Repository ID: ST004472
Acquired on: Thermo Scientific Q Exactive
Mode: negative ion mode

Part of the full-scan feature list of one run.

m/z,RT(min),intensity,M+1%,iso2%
97.959,14.04,9.4e5,-,-
261.835,14.04,7.7e5,-,-
195.926,14.04,6.2e5,-,-
257.845,14.04,5.1e5,-,-
115.040,14.06,5.7e5,-,-
197.885,14.06,5.6e5,13,4
196.885,14.09,4.7e6,-,-
294.831,14.13,1.9e6,26,3
252.914,14.13,8.7e5,-,-
226.830,14.13,8.1e5,-,-
194.906,14.16,1.8e7,-,-
195.905,14.16,3.1e6,9,2
272.883,14.16,2.6e6,-,-
216.853,14.16,1.8e6,-,-
192.911,14.16,9.6e5,-,-
273.883,14.16,5.0e5,-,-
116.928,14.18,1.5e7,0,3
134.894,14.18,1.2e7,-,-
136.891,14.18,4.1e6,-,-
236.953,14.18,3.7e6,2,3
115.921,14.18,1.8e6,12,3
117.928,14.18,1.7e6,7,-
135.894,14.18,1.4e6,4,35
99.926,14.18,1.3e6,-,-
196.902,14.18,7.9e5,-,-
114.934,14.18,7.7e5,-,-
132.900,14.18,6.3e5,-,-
161.913,14.18,5.9e5,-,-
237.953,14.18,5.5e5,8,-
278.981,14.21,1.1e6,7,-
242.052,14.23,5.0e5,-,-
179.056,14.25,5.2e6,6,1
239.077,14.25,4.1e6,8,1
284.098,14.25,1.1e6,10,-
298.114,14.25,6.8e5,-,-
98.972,14.28,7.4e5,-,-
156.928,14.30,6.4e5,-,-
157.053,14.35,1.4e6,-,-
413.170,14.35,1.1e6,-,-
353.149,14.37,1.4e6,-,-
